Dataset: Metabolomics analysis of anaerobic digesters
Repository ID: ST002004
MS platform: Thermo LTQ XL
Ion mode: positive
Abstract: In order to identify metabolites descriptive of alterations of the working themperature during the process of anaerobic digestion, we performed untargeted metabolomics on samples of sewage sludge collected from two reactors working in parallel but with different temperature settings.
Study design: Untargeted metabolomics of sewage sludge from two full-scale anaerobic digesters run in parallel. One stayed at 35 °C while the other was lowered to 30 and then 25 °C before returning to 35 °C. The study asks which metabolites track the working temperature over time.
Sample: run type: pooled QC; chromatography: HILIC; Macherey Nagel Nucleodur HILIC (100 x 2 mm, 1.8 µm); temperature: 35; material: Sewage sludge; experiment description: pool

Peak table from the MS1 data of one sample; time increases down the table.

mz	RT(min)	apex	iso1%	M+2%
171.068	8.09	7.8e3	-	-
246.189	8.11	3.5e4	-	-
454.346	8.11	2.6e4	-	-
81.987	8.11	1.8e4	-	-
121.064	8.11	1.7e4	-	-
164.096	8.11	1.1e4	-	-
273.030	8.11	1.1e4	-	-
370.331	8.11	9.7e3	-	-
138.091	8.12	6.7e4	-	-
268.103	8.12	2.3e4	-	-
114.091	8.12	1.6e4	-	-
419.724	8.12	1.2e4	-	-
95.060	8.12	1.2e4	-	-
289.112	8.12	1.0e4	-	-
295.165	8.14	2.7e4	-	-
164.103	8.14	2.3e4	-	-
434.791	8.14	1.9e4	-	-
253.085	8.14	1.8e4	-	-
146.099	8.14	1.3e4	-	-
77.004	8.14	9.4e3	-	-
111.091	8.14	8.8e3	-	-
260.222	8.14	8.2e3	-	-
456.254	8.15	1.2e4	-	-
345.169	8.15	9.9e3	-	-
281.149	8.17	1.4e4	-	-
366.202	8.17	1.1e4	-	-
124.087	8.17	8.4e3	-	-
109.076	8.18	2.4e4	-	-
446.339	8.18	9.5e3	69	-
350.068	8.20	9.0e4	-	-
455.752	8.20	2.6e4	-	-
445.789	8.20	2.4e4	-	-
456.803	8.20	1.5e4	-	-
316.223	8.21	2.8e4	-	-
409.259	8.21	2.3e4	55	-
424.327	8.21	1.2e4	-	-
286.099	8.21	1.1e4	-	-
333.042	8.23	1.7e5	-	-
109.075	8.23	2.1e4	-	-
100.112	8.23	1.6e4	-	-
326.067	8.23	1.4e4	-	-
376.321	8.23	1.3e4	-	-
350.207	8.23	1.2e4	-	-
166.116	8.23	9.0e3	-	-
202.180	8.24	5.3e4	-	-
445.288	8.24	5.0e4	-	-
467.802	8.24	2.4e4	-	-
449.216	8.24	1.6e4	-	-
114.091	8.24	1.4e4	-	-
458.297	8.24	1.2e4	-	-
468.352	8.24	1.2e4	-	-
254.156	8.24	8.6e3	-	-
60.044	8.26	3.1e5	-	-
165.109	8.26	3.0e5	-	-
118.086	8.26	9.7e4	-	-
370.998	8.26	2.5e4	-	-
359.734	8.26	2.4e4	-	-
478.817	8.26	1.5e4	-	-
293.127	8.26	1.4e4	-	-
164.140	8.26	1.4e4	-	-
335.037	8.26	1.2e4	-	-
302.305	8.26	1.1e4	-	-
225.135	8.26	9.3e3	-	-
200.023	8.27	2.1e5	-	-
431.271	8.27	3.4e4	-	-
237.123	8.27	3.2e4	-	-
334.045	8.27	1.6e4	-	-
435.250	8.27	1.1e4	-	-
441.307	8.27	1.0e4	-	-
351.071	8.27	1.0e4	-	-
372.347	8.27	8.0e3	-	-
345.170	8.29	1.2e4	-	-
627.432	8.29	9.9e3	-	-
164.093	8.29	8.5e3	-	-
467.300	8.30	6.6e4	21	-
330.238	8.30	2.4e4	-	-
685.486	8.30	1.8e4	-	-
146.980	8.30	1.2e4	-	-
352.064	8.30	9.0e3	-	-
408.953	8.30	8.8e3	-	-
166.106	8.32	1.8e5	7	-
431.273	8.32	1.7e4	78	-
422.267	8.32	8.0e3	-	-
286.108	8.33	2.6e4	-	-
489.815	8.33	2.4e4	-	-
477.765	8.33	2.4e4	52	-
441.736	8.33	1.7e4	-	-
346.233	8.33	1.6e4	-	-
488.229	8.33	1.0e4	-	-
500.830	8.35	1.3e4	-	-
330.263	8.36	2.1e4	-	-
335.038	8.36	1.3e4	-	-
490.366	8.38	1.1e4	-	-
239.139	8.38	9.6e3	-	-
286.096	8.38	8.2e3	-	-
104.106	8.38	7.8e3	-	-
231.170	8.39	3.5e5	8	-
205.097	8.39	5.1e4	-	-
499.778	8.39	2.4e4	-	-
164.079	8.39	1.7e4	-	-
166.113	8.39	1.5e4	-	-
150.094	8.39	1.5e4	-	-
188.070	8.39	1.2e4	-	-
263.178	8.39	9.5e3	-	-
479.276	8.41	1.0e4	-	-
453.285	8.42	3.4e4	-	-
178.125	8.42	2.5e4	-	-
463.749	8.42	2.0e4	-	-
444.280	8.42	1.5e4	-	-
273.030	8.42	9.3e3	-	-
510.242	8.42	8.6e3	-	-
97.076	8.44	1.3e4	-	-
235.074	8.45	5.7e4	-	-
489.314	8.45	4.7e4	-	-
81.987	8.45	2.8e4	-	-
212.086	8.45	2.0e4	-	-
288.118	8.45	9.9e3	-	-
254.157	8.45	9.9e3	-	-
521.791	8.47	3.2e4	-	-
453.787	8.47	1.6e4	-	-
511.326	8.48	4.2e4	-	-
249.126	8.48	2.0e4	-	-
325.073	8.48	1.8e4	-	-
288.117	8.48	1.8e4	-	-
297.990	8.48	1.2e4	-	-
500.279	8.48	1.1e4	-	-
120.080	8.50	1.4e4	-	-
532.255	8.50	1.4e4	-	-
398.002	8.50	1.2e4	-	-
401.275	8.50	9.0e3	-	-
330.042	8.51	2.5e4	-	-
320.258	8.51	2.2e4	-	-
314.280	8.51	1.5e4	-	-
242.087	8.53	1.9e4	-	-
485.762	8.53	1.9e4	-	-
475.799	8.53	1.2e4	-	-
411.321	8.53	1.2e4	-	-
126.127	8.53	9.4e3	-	-
82.970	8.53	8.5e3	-	-
107.055	8.53	8.3e3	-	-
281.189	8.53	7.8e3	-	-
511.828	8.54	3.1e4	32	-
183.047	8.54	1.1e4	-	-
303.031	8.54	7.7e3	-	-
348.289	8.56	1.7e4	-	-
146.093	8.56	1.6e4	-	-
98.975	8.56	1.4e4	-	-
555.854	8.57	1.8e4	-	-
522.293	8.59	1.5e4	-	-
123.094	8.59	1.5e4	-	-
554.269	8.59	1.1e4	-	-
114.091	8.60	1.5e4	-	-
158.154	8.60	1.1e4	-	-
60.057	8.60	8.5e3	-	-
533.339	8.62	6.3e4	-	-
316.223	8.62	4.9e4	-	-
268.103	8.62	3.5e4	-	-
543.804	8.62	2.3e4	81	-
565.817	8.62	1.9e4	69	-
229.154	8.62	1.2e4	-	-
286.127	8.62	1.1e4	-	-
556.355	8.62	9.7e3	-	-
83.060	8.62	7.9e3	-	-
117.113	8.63	3.0e4	-	-
497.310	8.63	2.6e4	52	-
475.298	8.63	2.2e4	-	-
533.841	8.63	2.0e4	-	-
167.089	8.63	1.5e4	-	-
336.191	8.63	1.2e4	-	-
523.301	8.63	1.0e4	-	-
73.076	8.63	8.0e3	-	-
266.156	8.65	2.0e4	-	-
510.318	8.65	8.9e3	-	-
286.121	8.66	2.5e4	-	-
81.987	8.66	1.6e4	-	-
109.076	8.66	1.4e4	-	-
223.107	8.66	1.2e4	-	-
588.331	8.66	9.1e3	-	-
126.021	8.68	6.7e4	-	-
332.218	8.69	2.8e4	-	-
130.097	8.69	1.6e4	-	-
576.282	8.69	1.2e4	-	-
164.106	8.71	4.3e4	-	-
555.352	8.71	3.8e4	-	-
178.125	8.71	2.3e4	-	-
519.323	8.71	2.2e4	77	-
391.284	8.71	1.0e4	-	-
499.383	8.71	1.0e4	-	-
325.072	8.72	2.4e4	-	-
326.066	8.72	1.7e4	-	-
195.043	8.72	8.9e3	-	-
153.032	8.74	3.2e4	-	-
164.121	8.74	8.5e3	-	-
286.129	8.74	8.3e3	-	-
208.990	8.75	1.1e4	-	-
345.213	8.77	1.3e4	-	-
303.031	8.77	1.1e4	-	-
286.124	8.77	1.0e4	-	-
81.987	8.78	2.6e4	-	-
143.048	8.78	2.5e4	-	-
289.113	8.78	1.8e4	-	-
60.057	8.78	1.2e4	-	-
529.789	8.78	1.2e4	-	-
165.107	8.78	9.1e3	-	-
131.162	8.78	8.7e3	-	-
577.867	8.80	2.9e4	-	-
286.101	8.80	1.7e4	-	-
541.838	8.80	1.2e4	-	-
620.810	8.80	1.0e4	-	-
435.249	8.80	8.7e3	-	-
587.830	8.81	2.2e4	-	-
551.801	8.81	2.1e4	44	-
318.202	8.81	1.9e4	-	-
146.094	8.81	1.4e4	-	-
120.966	8.81	1.1e4	-	-
217.154	8.82	6.5e4	14	-
130.108	8.82	1.7e4	-	-
563.851	8.82	1.3e4	-	-
598.295	8.82	9.0e3	-	-
187.036	8.82	7.9e3	-	-
577.366	8.84	3.7e4	-	-
163.968	8.84	3.3e4	-	-
60.055	8.84	3.3e4	-	-
373.244	8.84	1.9e4	-	-
286.126	8.84	1.5e4	-	-
253.118	8.84	1.2e4	-	-
130.097	8.84	8.5e3	-	-
541.338	8.85	3.1e4	-	-
588.332	8.85	2.0e4	-	-
98.975	8.85	1.5e4	-	-
502.373	8.85	8.1e3	-	-
573.814	8.87	1.6e4	-	-
129.102	8.87	9.6e3	-	-
164.113	8.88	5.0e4	-	-
286.107	8.88	2.9e4	-	-
268.097	8.88	2.3e4	-	-
563.350	8.88	2.2e4	-	-
237.123	8.88	2.2e4	-	-
208.990	8.88	1.1e4	-	-
164.100	8.88	1.0e4	-	-
293.127	8.88	9.7e3	-	-
164.119	8.88	9.6e3	-	-
449.217	8.88	9.5e3	-	-
523.302	8.88	9.2e3	-	-
286.120	8.90	3.1e4	-	-
286.105	8.90	3.0e4	-	-
599.379	8.90	2.8e4	-	-
609.843	8.90	2.2e4	65	-
167.963	8.90	1.7e4	-	-
112.895	8.90	1.4e4	-	-
370.295	8.90	1.2e4	-	-
215.139	8.90	1.1e4	-	-
199.180	8.90	1.0e4	-	-
124.086	8.90	1.0e4	-	-
595.828	8.90	9.5e3	-	-
654.372	8.90	8.9e3	-	-
499.373	8.90	8.0e3	-	-
164.114	8.91	3.4e4	-	-
139.050	8.91	1.8e4	-	-
273.030	8.91	8.4e3	-	-
206.991	8.93	1.5e4	-	-
620.309	8.93	1.3e4	-	-
146.099	8.93	9.7e3	-	-
158.996	8.94	5.7e4	-	-
165.965	8.94	2.2e4	-	-
164.116	8.94	1.9e4	-	-
288.117	8.94	1.9e4	-	-
599.881	8.94	1.8e4	-	-
83.060	8.94	7.8e3	-	-
325.072	8.96	2.7e4	-	-
181.028	8.97	1.7e5	-	-
86.096	8.97	7.7e4	-	-
585.864	8.97	1.0e4	-	-
574.316	8.97	1.0e4	-	-
233.149	8.99	1.2e5	9	-
302.207	8.99	3.7e4	-	-
631.858	8.99	1.9e4	-	-
286.097	8.99	1.1e4	-	-
194.623	8.99	9.0e3	-	-
222.054	8.99	8.9e3	-	-
158.984	8.99	7.8e3	-	-
64.015	9.00	1.2e5	-	-
60.044	9.02	3.5e5	-	-
289.113	9.02	1.2e4	-	-
77.071	9.02	8.5e3	-	-
193.142	9.02	7.8e3	-	-
199.038	9.03	3.3e4	-	-
204.994	9.03	3.0e4	-	-
621.392	9.03	2.6e4	-	-
563.852	9.03	1.1e4	-	-
632.359	9.03	1.1e4	-	-
178.125	9.06	2.1e4	-	-
146.093	9.06	1.8e4	-	-
585.363	9.06	1.5e4	-	-
144.982	9.06	8.8e3	-	-
164.080	9.06	8.2e3	-	-
60.044	9.08	3.0e5	-	-
675.884	9.08	1.3e4	-	-
643.907	9.08	1.2e4	-	-
221.095	9.08	8.9e3	-	-
81.987	9.09	3.5e4	-	-
326.067	9.09	2.9e4	-	-
621.894	9.09	2.3e4	-	-
112.895	9.09	1.6e4	-	-
162.148	9.09	1.4e4	-	-
392.316	9.09	1.3e4	-	-
642.823	9.09	9.0e3	-	-
140.001	9.11	2.3e5	-	-
182.081	9.11	5.7e4	-	-
60.057	9.11	1.7e4	-	-
120.966	9.11	1.7e4	-	-
319.136	9.11	1.1e4	-	-
60.349	9.11	1.1e4	-	-
182.031	9.11	9.3e3	-	-
150.058	9.12	5.2e4	-	-
325.072	9.12	3.3e4	-	-
178.125	9.12	2.8e4	-	-
59.073	9.12	1.3e4	-	-
398.001	9.12	1.3e4	-	-
256.938	9.12	1.3e4	-	-
59.066	9.12	1.1e4	-	-
275.109	9.12	1.0e4	-	-
640.356	9.12	9.7e3	-	-
304.186	9.12	8.8e3	-	-
291.083	9.12	8.5e3	-	-
59.047	9.14	1.1e4	-	-
345.169	9.14	1.1e4	-	-
199.180	9.14	9.8e3	-	-
195.043	9.14	8.7e3	-	-
79.990	9.14	7.9e3	-	-
523.302	9.15	1.3e4	-	-
617.842	9.15	1.1e4	-	-
131.162	9.15	9.7e3	-	-
197.059	9.15	8.6e3	-	-
653.870	9.17	1.6e4	79	-
643.406	9.17	1.5e4	-	-
607.376	9.17	1.4e4	-	-
117.113	9.18	6.1e4	-	-
153.090	9.18	4.7e4	-	-
335.110	9.18	2.2e4	-	-
203.138	9.20	1.5e5	-	-
665.419	9.20	1.4e4	-	-
158.984	9.23	1.1e4	-	-
81.044	9.23	8.0e3	-	-
306.263	9.24	1.2e4	-	-
345.213	9.24	9.9e3	-	-
196.952	9.26	8.1e4	-	-
359.228	9.26	2.1e4	-	-
348.052	9.26	2.0e4	-	-
256.973	9.26	2.0e4	-	-
455.347	9.26	1.7e4	-	-
241.049	9.26	1.4e4	-	-
675.884	9.26	1.3e4	86	-
286.128	9.26	1.2e4	-	-
237.978	9.26	1.2e4	-	-
146.165	9.26	9.0e3	-	-
698.398	9.26	8.8e3	-	-
223.107	9.26	8.1e3	-	-
192.141	9.27	8.7e4	-	-
218.033	9.27	4.1e4	-	-
120.966	9.27	3.0e4	-	-
297.990	9.27	2.0e4	-	-
112.895	9.27	1.8e4	-	-
288.191	9.27	1.7e4	-	-
155.087	9.27	1.6e4	-	-
158.996	9.29	6.5e4	-	-
326.067	9.29	4.2e4	-	-
330.042	9.29	2.8e4	-	-
324.992	9.29	1.8e4	-	-
217.004	9.29	1.3e4	-	-
354.941	9.29	9.7e3	-	-
151.096	9.29	9.4e3	-	-
309.097	9.29	8.7e3	-	-
60.044	9.30	3.6e5	-	-
179.048	9.30	1.3e5	-	-
304.063	9.30	3.8e4	-	-
268.096	9.30	2.7e4	-	-
317.218	9.30	1.3e4	-	-
629.391	9.30	1.2e4	-	-
219.017	9.32	7.3e4	-	-
201.026	9.32	3.2e4	-	-
379.136	9.32	2.6e4	-	-
260.044	9.32	1.7e4	-	-
138.938	9.32	1.6e4	-	-
289.113	9.32	1.3e4	-	-
247.166	9.32	1.1e4	-	-
523.302	9.32	8.7e3	-	-
140.001	9.33	1.5e5	-	-
81.987	9.33	3.1e4	-	-
665.421	9.33	1.7e4	-	-
286.097	9.33	1.3e4	-	-
686.348	9.33	9.0e3	-	-
709.446	9.33	8.4e3	-	-
74.096	9.35	1.4e5	-	-
136.940	9.35	1.3e5	-	-
287.036	9.35	1.0e5	8	-
324.060	9.35	1.3e4	-	-
237.090	9.35	1.1e4	-	-
391.284	9.35	9.3e3	-	-
214.083	9.35	8.5e3	-	-
